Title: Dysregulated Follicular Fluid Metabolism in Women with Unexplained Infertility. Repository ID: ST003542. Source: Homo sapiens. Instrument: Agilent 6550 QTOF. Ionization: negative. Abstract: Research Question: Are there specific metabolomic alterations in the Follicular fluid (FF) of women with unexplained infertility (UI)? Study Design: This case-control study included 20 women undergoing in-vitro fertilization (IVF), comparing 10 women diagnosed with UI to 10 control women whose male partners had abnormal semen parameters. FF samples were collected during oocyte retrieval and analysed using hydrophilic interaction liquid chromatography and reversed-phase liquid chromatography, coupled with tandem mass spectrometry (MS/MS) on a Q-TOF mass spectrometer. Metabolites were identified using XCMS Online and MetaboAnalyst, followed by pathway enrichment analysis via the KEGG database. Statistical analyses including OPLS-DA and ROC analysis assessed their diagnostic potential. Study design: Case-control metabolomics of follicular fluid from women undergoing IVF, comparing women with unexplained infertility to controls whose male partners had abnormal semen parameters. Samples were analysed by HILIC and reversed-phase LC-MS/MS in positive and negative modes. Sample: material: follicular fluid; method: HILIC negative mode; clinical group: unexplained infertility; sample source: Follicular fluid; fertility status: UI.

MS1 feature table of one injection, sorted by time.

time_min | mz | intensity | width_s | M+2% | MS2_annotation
0.91 | 602.9109 | 2.1e3 | 20 | - |
0.91 | 398.9492 | 1.9e3 | 16 | - |
0.91 | 997.4924 | 1.9e3 | 16 | - |
0.91 | 330.9629 | 1.8e3 | 16 | - |
0.91 | 534.9241 | 1.8e3 | 20 | - |
0.91 | 934.1612 | 1.8e3 | 16 | - |
0.91 | 935.8409 | 1.7e3 | 16 | - |
0.91 | 969.8333 | 1.6e3 | 16 | - |
0.91 | 883.5074 | 1.5e3 | 16 | - |
0.91 | 674.8595 | 1.5e3 | 20 | - |
0.91 | 901.8435 | 1.4e3 | 16 | - |
0.95 | 248.9606 | 4.4e5 | 24 | 1 |
0.95 | 112.9853 | 3.2e5 | 24 | - |
0.95 | 180.9725 | 1.0e5 | 24 | 1 |
0.95 | 400.9082 | 7.1e3 | 24 | - |
0.95 | 332.9209 | 4.8e3 | 24 | - |
0.95 | 264.9340 | 1.9e3 | 16 | - |
0.95 | 906.5041 | 1.7e3 | 16 | - |
1.01 | 916.9656 | 2.2e4 | 11 | - |
1.01 | 984.9526 | 1.7e4 | 11 | - |
1.01 | 796.9625 | 3.5e3 | 20 | - |
1.01 | 649.0160 | 1.6e3 | 10 | - |
1.08 | 305.0794 | 4.9e5 | 20 | 5 |
1.08 | 441.0541 | 1.5e5 | 15 | 5 |
1.08 | 373.0664 | 1.2e5 | 15 | - |
1.08 | 509.0418 | 1.2e5 | 15 | - |
1.08 | 577.0290 | 8.3e4 | 15 | 6 |
1.08 | 645.0164 | 8.2e4 | 15 | 7 |
1.08 | 713.0040 | 7.0e4 | 15 | 7 |
1.08 | 780.9916 | 6.1e4 | 11 | 7 |
1.08 | 701.1345 | 3.8e4 | 12 | - | C24H28F3N4O17-
1.08 | 848.9789 | 3.4e4 | 11 | - |
1.08 | 769.1217 | 3.0e4 | 12 | - |
1.08 | 905.0976 | 2.7e4 | 12 | - |
1.08 | 973.0831 | 2.4e4 | 15 | - |
1.08 | 881.0525 | 8.1e3 | 16 | - |
1.08 | 620.9729 | 7.1e3 | 16 | - |
1.08 | 552.9856 | 6.6e3 | 16 | - |
1.08 | 484.9980 | 5.7e3 | 16 | - |
1.08 | 184.0585 | 4.8e3 | 16 | - |
1.08 | 402.0358 | 4.1e3 | 12 | - |
1.08 | 660.9879 | 3.6e3 | 15 | - |
1.08 | 593.0014 | 2.9e3 | 15 | - |
1.08 | 525.0144 | 2.8e3 | 15 | - |
1.08 | 470.0229 | 2.5e3 | 16 | - |
1.08 | 371.0051 | 2.1e3 | 16 | - |
1.08 | 318.0198 | 1.7e3 | 16 | - |
1.14 | 237.0917 | 3.2e6 | 16 | 4 |
1.14 | 497.1730 | 2.3e5 | 16 | 9 |
1.14 | 145.0615 | 1.3e5 | 16 | - |
1.14 | 405.1425 | 5.6e4 | 16 | - |
1.14 | 633.1471 | 4.8e4 | 12 | - |
1.14 | 565.1594 | 4.3e4 | 16 | - |
1.14 | 213.0489 | 3.5e4 | 16 | - |
1.14 | 417.1542 | 3.4e4 | 12 | - |
1.14 | 130.0867 | 2.3e4 | 16 | - |
1.14 | 127.0507 | 1.7e4 | 16 | - |
1.14 | 164.0708 | 1.6e4 | 17 | - |
1.14 | 541.1165 | 1.6e4 | 16 | - |
1.14 | 609.1040 | 1.4e4 | 16 | - |
1.14 | 116.0707 | 9.9e3 | 16 | - |
1.14 | 198.0740 | 9.9e3 | 16 | - |
1.14 | 349.0233 | 9.0e3 | 16 | - |
1.14 | 813.0649 | 8.6e3 | 16 | - |
1.14 | 417.0105 | 8.1e3 | 21 | - |
1.14 | 745.0789 | 7.8e3 | 16 | - |
1.14 | 378.1302 | 7.7e3 | 12 | - |
1.14 | 128.0355 | 7.2e3 | 16 | - |
1.14 | 232.0583 | 7.0e3 | 17 | - |
1.14 | 118.0502 | 6.6e3 | 17 | - |
1.14 | 281.0363 | 5.8e3 | 21 | - |
1.14 | 131.0450 | 4.8e3 | 17 | - |
1.14 | 186.0374 | 4.6e3 | 17 | - |
1.14 | 216.0982 | 3.7e3 | 43 | - |
1.14 | 104.0346 | 3.6e3 | 17 | - |
1.14 | 156.0272 | 3.2e3 | 16 | - |
1.14 | 555.1278 | 3.0e3 | 17 | - |
1.14 | 101.0241 | 2.8e3 | 17 | - |
1.14 | 172.0219 | 2.7e3 | 17 | - |
1.14 | 161.0449 | 2.4e3 | 17 | - |
1.14 | 199.0332 | 1.7e3 | 21 | - |
1.21 | 124.0072 | 3.3e4 | 21 | - |
1.21 | 179.0554 | 1.5e4 | 17 | - |
1.21 | 180.0658 | 1.3e4 | 17 | - |
1.21 | 243.0613 | 5.2e3 | 17 | - |
1.21 | 119.0343 | 5.0e3 | 17 | - |
1.21 | 248.0537 | 4.5e3 | 17 | - |
1.21 | 702.9742 | 3.8e3 | 29 | - |
1.21 | 191.9941 | 3.8e3 | 13 | - |
1.21 | 202.0474 | 3.5e3 | 17 | - |
1.21 | 260.9987 | 3.2e3 | 25 | - |
1.21 | 216.0322 | 2.6e3 | 17 | - |
1.21 | 838.9481 | 2.4e3 | 25 | - |
1.21 | 906.9358 | 2.3e3 | 21 | - |
1.21 | 368.0334 | 1.9e3 | 17 | - |
1.21 | 772.9565 | 1.9e3 | 29 | - |
1.21 | 974.9287 | 1.6e3 | 21 | - |
1.29 | 295.0493 | 2.7e4 | 29 | 36 |
1.29 | 203.0816 | 1.8e4 | 13 | - |
1.29 | 215.0320 | 1.6e4 | 27 | - |
1.29 | 271.0693 | 1.1e4 | 13 | - |
1.29 | 225.0617 | 8.9e3 | 21 | - |
1.29 | 431.0241 | 7.6e3 | 21 | - |
1.29 | 499.0114 | 6.8e3 | 25 | - |
1.29 | 217.0293 | 5.6e3 | 27 | - |
1.29 | 634.9865 | 4.9e3 | 21 | - |
1.29 | 566.9983 | 4.6e3 | 25 | - |
1.29 | 363.0358 | 4.2e3 | 29 | - |
1.29 | 203.0193 | 4.0e3 | 17 | - |
1.29 | 770.9623 | 3.2e3 | 28 | - |
1.29 | 433.0212 | 2.8e3 | 25 | - |
1.29 | 636.9833 | 2.3e3 | 25 | - |
1.29 | 678.9356 | 1.5e3 | 27 | - |
1.36 | 102.9561 | 2.0e4 | 22 | - |
1.36 | 306.9179 | 1.4e4 | 27 | - |
1.36 | 238.9309 | 1.3e4 | 22 | - |
1.36 | 296.8897 | 7.3e3 | 18 | - |
1.36 | 104.9533 | 5.8e3 | 22 | - |
1.36 | 298.8868 | 4.1e3 | 18 | - |
1.36 | 364.8762 | 4.0e3 | 28 | - |
1.36 | 170.9431 | 3.5e3 | 29 | - |
1.36 | 228.9017 | 3.2e3 | 18 | - |
1.36 | 175.0415 | 2.6e3 | 27 | - |
1.36 | 500.8507 | 2.6e3 | 18 | - |
1.36 | 182.0421 | 2.5e3 | 25 | - |
1.36 | 366.8750 | 2.5e3 | 18 | - |
1.36 | 230.8985 | 2.3e3 | 18 | - |
1.36 | 176.0089 | 1.9e3 | 92 | - |
1.36 | 353.0062 | 1.7e3 | 18 | - |
1.36 | 365.0361 | 1.5e3 | 25 | - |
1.43 | 392.9639 | 3.4e3 | 24 | - |
1.43 | 432.8639 | 3.0e3 | 18 | - |
1.43 | 449.0819 | 2.5e3 | 31 | - |
1.43 | 460.9507 | 2.4e3 | 18 | - |
1.43 | 286.8607 | 2.2e3 | 18 | - |
1.43 | 288.8572 | 2.0e3 | 18 | - |
1.50 | 246.9608 | 3.4e4 | 24 | - |
1.50 | 256.9897 | 3.0e4 | 24 | - |
1.50 | 324.9770 | 1.9e4 | 18 | - |
1.50 | 235.0073 | 1.5e4 | 24 | - | C6H4N4NaO5-
1.50 | 314.9480 | 1.4e4 | 18 | - |
1.50 | 226.9760 | 1.1e4 | 20 | - |
1.50 | 189.0020 | 1.1e4 | 18 | - |
1.50 | 304.9191 | 7.8e3 | 24 | - |
1.50 | 382.9350 | 3.5e3 | 18 | - |
1.50 | 518.9107 | 2.7e3 | 18 | - |
1.50 | 165.0041 | 2.7e3 | 24 | - |
1.50 | 485.0582 | 2.1e3 | 24 | - |
1.50 | 318.9593 | 1.8e3 | 20 | - |
1.50 | 178.9769 | 1.7e3 | 162 | - |
1.50 | 340.8967 | 1.5e3 | 20 | - |
1.50 | 386.9486 | 1.5e3 | 24 | - |
1.50 | 186.9872 | 1.5e3 | 24 | - |
1.50 | 362.8786 | 1.4e3 | 20 | - |
1.58 | 400.9945 | 4.8e4 | 24 | - |
1.58 | 224.9788 | 3.8e4 | 28 | - |
1.58 | 427.1009 | 1.3e4 | 28 | - |
1.58 | 436.9699 | 9.5e3 | 20 | - |
1.58 | 472.9471 | 5.3e3 | 20 | - |
1.58 | 438.9672 | 3.8e3 | 20 | - |
1.58 | 617.1082 | 3.2e3 | 20 | - |
1.58 | 142.0643 | 2.2e3 | 28 | - |
1.58 | 530.9063 | 2.1e3 | 20 | - |
1.58 | 684.9354 | 1.7e3 | 20 | - |
1.58 | 292.9640 | 1.6e3 | 24 | - |
1.66 | 167.0207 | 2.7e6 | 25 | 1 | C5H3N4O3-
1.66 | 357.0315 | 6.7e5 | 15 | - |
1.66 | 335.0494 | 4.5e5 | 20 | - | C10H7N8O6-
1.66 | 737.0514 | 7.1e4 | 15 | - |
1.66 | 379.0123 | 2.9e4 | 20 | - |
1.66 | 414.9885 | 2.7e4 | 20 | - |
1.66 | 124.0129 | 1.7e4 | 15 | - |
1.66 | 795.0085 | 1.2e4 | 15 | - |
1.66 | 405.1183 | 7.5e3 | 25 | - |
1.66 | 183.0142 | 4.6e3 | 24 | - |
1.66 | 797.0056 | 3.8e3 | 15 | - |
1.66 | 338.1161 | 3.3e3 | 28 | - |
1.66 | 286.9482 | 1.4e3 | 37 | - |
1.76 | 170.8322 | 1.4e4 | 49 | - |
1.76 | 168.8349 | 9.7e3 | 49 | - |
1.76 | 174.8273 | 6.1e3 | 47 | - |
1.76 | 381.0192 | 2.3e3 | 15 | - |
1.76 | 312.8816 | 1.6e3 | 20 | - |
1.84 | 146.0455 | 5.8e5 | 19 | - |
1.84 | 218.1026 | 5.1e4 | 13 | - |
1.84 | 225.9855 | 3.9e4 | 13 | - |
1.84 | 204.0033 | 3.9e4 | 13 | - |
1.84 | 338.0637 | 1.5e4 | 19 | - |
1.84 | 482.1006 | 1.3e4 | 13 | - |
1.84 | 205.9994 | 1.2e4 | 13 | - |
1.84 | 227.9820 | 1.1e4 | 19 | - |
1.84 | 418.9996 | 7.7e3 | 20 | - |
1.84 | 428.1059 | 7.0e3 | 19 | - |
1.84 | 283.9435 | 6.9e3 | 17 | - |
1.91 | 285.9405 | 4.7e3 | 17 | - |
1.91 | 341.9026 | 3.8e3 | 17 | - |
1.91 | 276.0600 | 3.5e3 | 12 | - |
1.91 | 219.9685 | 3.0e3 | 17 | - |
1.91 | 401.8584 | 2.1e3 | 17 | - |
1.91 | 399.8608 | 1.6e3 | 17 | - |
1.98 | 132.8669 | 1.6e4 | 32 | - |
1.98 | 172.8298 | 1.3e4 | 47 | - |
1.98 | 136.8618 | 6.1e3 | 33 | - |
1.98 | 214.0758 | 2.2e3 | 15 | - |
2.04 | 103.0394 | 1.8e4 | 14 | - |
2.04 | 160.9974 | 1.6e4 | 14 | - |
2.04 | 171.0261 | 1.1e4 | 14 | - |
2.04 | 215.0711 | 8.8e3 | 15 | - |
2.04 | 229.0679 | 6.5e3 | 11 | - |
2.04 | 162.9947 | 5.5e3 | 19 | - |
2.04 | 604.1185 | 3.5e3 | 10 | - |
2.04 | 626.1000 | 2.4e3 | 10 | - |
2.04 | 171.8313 | 2.1e3 | 61 | - |
2.04 | 494.0662 | 2.1e3 | 10 | - |
2.06 | 378.1505 | 2.5e4 | 10 | - |
2.06 | 134.8645 | 1.8e4 | 32 | - |
2.06 | 436.1089 | 8.3e3 | 10 | - |
2.06 | 227.9037 | 7.3e3 | 17 | - |
2.06 | 229.9003 | 5.0e3 | 19 | - |
2.06 | 438.1059 | 2.8e3 | 10 | - |
2.06 | 446.1378 | 2.0e3 | 10 | - |
2.06 | 496.0638 | 1.4e3 | 10 | - |
2.06 | 353.0067 | 1.4e3 | 61 | - |
2.20 | 167.8354 | 2.0e3 | 44 | - |
2.20 | 155.8723 | 1.9e3 | 52 | - |
2.23 | 221.8414 | 1.8e4 | 53 | - |
2.23 | 308.0973 | 8.7e3 | 11 | - |
2.23 | 366.0547 | 4.2e3 | 14 | - |
2.23 | 223.8384 | 3.9e3 | 56 | - |
2.23 | 268.7995 | 3.7e3 | 69 | - |
2.23 | 228.0294 | 2.3e3 | 11 | - |
2.23 | 258.8181 | 1.6e3 | 31 | - |
2.23 | 388.0381 | 1.6e3 | 11 | - |
2.25 | 157.8635 | 3.2e3 | 54 | - |
2.25 | 169.8328 | 2.6e3 | 52 | - |
2.28 | 255.8211 | 1.8e4 | 46 | - |
2.28 | 184.8754 | 3.4e3 | 62 | - |
2.28 | 251.0695 | 3.0e3 | 11 | - |
2.28 | 256.8211 | 1.5e3 | 51 | - |
2.32 | 257.8179 | 1.7e4 | 53 | - |
2.37 | 270.7970 | 2.4e3 | 69 | - |
2.37 | 217.8499 | 2.0e3 | 56 | - |
2.37 | 186.8723 | 1.6e3 | 47 | - |
2.39 | 150.8854 | 1.7e3 | 78 | - |
2.39 | 222.8423 | 1.6e3 | 49 | - |
2.39 | 210.8409 | 1.4e3 | 61 | - |
2.40 | 219.8444 | 2.6e4 | 53 | - |
2.40 | 278.8289 | 1.5e3 | 55 | - |
2.42 | 259.8148 | 5.7e3 | 53 | - |
2.42 | 205.8383 | 3.9e3 | 107 | - |
2.42 | 558.1752 | 2.8e3 | 14 | - |
2.42 | 179.8404 | 1.5e3 | 103 | - |
2.42 | 152.8822 | 1.4e3 | 83 | - |
2.44 | 154.8974 | 3.8e3 | 88 | - |
2.44 | 141.8682 | 1.7e3 | 74 | - |
2.44 | 263.8505 | 1.6e3 | 60 | - |
2.47 | 266.8018 | 2.5e3 | 78 | - |
2.47 | 338.1172 | 2.1e3 | 12 | - |
2.51 | 163.8434 | 1.5e3 | 117 | - |
2.55 | 154.9271 | 2.0e3 | 83 | - |
2.55 | 125.8722 | 2.0e3 | 93 | - |
2.57 | 177.8439 | 1.7e3 | 70 | - |
2.59 | 436.1533 | 2.9e3 | 23 | - |
2.59 | 494.1112 | 1.4e3 | 21 | - |
2.60 | 166.9228 | 1.8e3 | 65 | - |
2.62 | 220.8431 | 1.9e3 | 13 | - |
2.64 | 185.0554 | 1.2e4 | 12 | - |
2.64 | 243.0131 | 4.2e3 | 12 | - |
2.64 | 141.0656 | 2.2e3 | 12 | - |
2.78 | 164.9261 | 4.0e3 | 76 | - |
2.78 | 447.0606 | 2.5e3 | 14 | - |
2.79 | 425.0790 | 4.8e3 | 14 | 11 |
2.79 | 144.8687 | 4.1e3 | 60 | - |
2.86 | 207.8353 | 3.4e3 | 62 | - |
2.86 | 161.8472 | 2.0e3 | 114 | - |
2.86 | 148.8628 | 1.6e3 | 59 | - |
2.86 | 200.8046 | 1.5e3 | 41 | - |
2.95 | 146.8656 | 3.6e3 | 62 | - |
3.00 | 156.8946 | 2.7e3 | 66 | - |
3.02 | 179.0552 | 1.5e3 | 20 | - |
3.09 | 327.8872 | 1.7e3 | 17 | - |
3.14 | 287.0484 | 3.1e4 | 12 | - |
3.14 | 189.9869 | 1.7e4 | 15 | - |
3.14 | 211.9696 | 1.7e4 | 17 | 37 |
3.14 | 331.0121 | 1.6e4 | 12 | - |
3.14 | 132.8666 | 1.3e4 | 15 | - |
3.14 | 134.8642 | 1.2e4 | 17 | - |
3.14 | 309.0284 | 9.2e3 | 12 | - |
3.14 | 191.9831 | 5.9e3 | 12 | - |
3.14 | 136.8617 | 5.0e3 | 17 | - |
3.14 | 324.9952 | 4.5e3 | 12 | - |
3.14 | 388.9704 | 2.9e3 | 12 | - |
3.14 | 221.9983 | 2.3e3 | 17 | - |
3.14 | 215.9811 | 2.2e3 | 15 | - |
3.14 | 114.0185 | 2.1e3 | 15 | - |
3.14 | 207.9507 | 1.7e3 | 19 | - |
3.14 | 392.1098 | 1.5e3 | 15 | - |
3.18 | 132.0295 | 1.5e5 | 12 | 1 |
3.18 | 154.0111 | 6.9e3 | 17 | - |
3.18 | 205.9526 | 5.0e3 | 17 | - |
3.18 | 115.0022 | 4.8e3 | 15 | - |
3.18 | 269.9279 | 3.7e3 | 17 | - |
3.18 | 271.9242 | 2.4e3 | 17 | - |
3.18 | 221.9252 | 1.6e3 | 15 | - |
3.18 | 329.8848 | 1.4e3 | 19 | - |
3.18 | 346.9905 | 1.4e3 | 15 | - |
3.31 | 454.1277 | 5.0e3 | 15 | - |
3.31 | 304.0606 | 2.1e3 | 18 | - |
3.31 | 476.1095 | 1.9e3 | 18 | - |
3.32 | 425.0799 | 6.8e4 | 13 | 9 |
3.32 | 447.0611 | 2.5e4 | 13 | 11 |
3.32 | 469.0430 | 9.7e3 | 13 | 11 |
3.32 | 527.0003 | 2.3e3 | 13 | - |
3.32 | 463.0276 | 1.8e3 | 13 | - |
3.32 | 458.0893 | 1.5e3 | 16 | - |
3.34 | 165.0392 | 1.5e3 | 16 | - |
3.40 | 587.1325 | 1.7e3 | 15 | - |
3.44 | 217.0817 | 4.4e3 | 15 | - |
3.48 | 239.0639 | 4.9e3 | 16 | - |
3.50 | 128.0343 | 3.1e3 | 22 | - |
3.52 | 245.1125 | 1.6e3 | 6 | - |
3.64 | 345.1401 | 1.1e4 | 15 | - |
3.64 | 367.1217 | 4.5e3 | 13 | - |
3.72 | 179.0551 | 1.6e3 | 14 | - |
3.74 | 185.0551 | 1.8e3 | 18 | - |
3.74 | 203.0658 | 1.6e3 | 15 | - |
3.77 | 225.0480 | 2.0e3 | 14 | - |
3.89 | 199.8041 | 7.2e4 | 335 | - |
3.89 | 198.8071 | 3.5e3 | 337 | - |
3.91 | 201.8009 | 1.6e4 | 314 | - |
3.93 | 175.0416 | 2.8e3 | 56 | - |
3.93 | 200.8039 | 1.8e3 | 257 | - |
3.94 | 197.8073 | 1.6e5 | 333 | - |
3.94 | 195.8104 | 1.4e5 | 337 | - |
4.05 | 124.8906 | 1.4e3 | 34 | - |
4.07 | 157.8620 | 4.3e3 | 64 | - |
4.07 | 159.8589 | 2.6e3 | 65 | - |
4.07 | 213.8877 | 2.0e3 | 49 | - |
4.07 | 208.9534 | 1.6e3 | 12 | - |
4.11 | 215.8850 | 1.7e3 | 46 | - |
4.15 | 145.0602 | 4.6e3 | 18 | - |
4.15 | 157.0097 | 3.1e3 | 35 | - |
4.15 | 259.1290 | 1.8e3 | 21 | - |
4.15 | 238.0844 | 1.5e3 | 19 | - |
4.18 | 274.1033 | 4.4e4 | 16 | 2 | C10H16N3O6-
4.18 | 296.0854 | 1.4e4 | 19 | - |
4.18 | 146.9814 | 8.4e3 | 29 | 38 |
4.18 | 128.0343 | 6.6e3 | 21 | - |
4.18 | 254.9766 | 1.8e3 | 28 | - |
4.22 | 256.0924 | 6.2e3 | 18 | - |
4.22 | 313.0485 | 1.8e3 | 19 | - |
4.22 | 187.9766 | 1.4e3 | 18 | - |
4.26 | 201.0369 | 5.7e4 | 20 | 2 |
4.26 | 186.0446 | 4.7e4 | 20 | - |
4.26 | 263.0066 | 5.0e3 | 27 | - |
4.26 | 203.0124 | 4.6e3 | 20 | - |
4.26 | 103.9191 | 3.3e3 | 23 | - |
4.26 | 205.0159 | 1.9e3 | 22 | - |
4.27 | 187.0413 | 2.1e5 | 20 | 1 |
4.27 | 307.0334 | 1.5e4 | 20 | 5 |
4.27 | 231.9660 | 6.1e3 | 18 | - |
4.27 | 148.9779 | 2.7e3 | 31 | - |
4.27 | 291.0554 | 2.4e3 | 20 | - |
4.27 | 119.0330 | 2.1e3 | 16 | - |
4.27 | 240.9689 | 1.6e3 | 11 | - |
4.30 | 252.9784 | 4.2e3 | 27 | - |
4.30 | 221.0106 | 3.6e3 | 23 | 30 |
4.30 | 115.0200 | 2.9e3 | 36 | - |
4.30 | 232.9725 | 1.9e3 | 24 | - |
4.48 | 218.9811 | 2.8e3 | 24 | - |
4.51 | 208.9523 | 1.6e3 | 8 | - |
4.51 | 179.0548 | 1.4e3 | 18 | - |
4.63 | 196.8100 | 3.0e3 | 310 | - |
4.70 | 203.7979 | 1.5e3 | 202 | - |
4.73 | 201.0526 | 2.0e3 | 17 | - |
4.80 | 103.0391 | 1.8e4 | 16 | - |
4.80 | 201.0563 | 2.7e3 | 14 | - |
4.82 | 165.0376 | 2.3e3 | 14 | - |
4.84 | 165.0400 | 2.7e3 | 19 | - |
4.87 | 164.9261 | 1.6e3 | 115 | - |
4.89 | 195.0498 | 1.1e4 | 17 | - |
5.06 | 193.8143 | 7.6e3 | 321 | - |
5.13 | 174.9549 | 5.5e3 | 269 | - |
5.37 | 122.8933 | 4.4e3 | 26 | - |
5.37 | 271.9111 | 2.0e3 | 19 | - |
5.40 | 125.8719 | 2.7e3 | 22 | - |
5.40 | 127.8692 | 1.7e3 | 29 | - |
5.43 | 117.0547 | 1.1e4 | 17 | - |
5.43 | 269.9143 | 3.0e3 | 25 | - |
5.43 | 127.0384 | 2.9e3 | 15 | - |
5.45 | 145.0496 | 7.2e3 | 17 | - |
5.48 | 165.0397 | 1.5e3 | 19 | - |
5.52 | 105.0176 | 2.6e3 | 17 | - |
5.60 | 135.0288 | 1.0e4 | 28 | - |
6.37 | 131.0701 | 1.4e3 | 23 | - |
6.40 | 653.2701 | 1.2e4 | 54 | - |
6.44 | 607.2649 | 1.4e4 | 52 | 12 |
6.46 | 219.8443 | 1.2e4 | 155 | - |
6.47 | 309.1694 | 2.1e3 | 65 | - |
6.47 | 223.8384 | 2.0e3 | 142 | - |
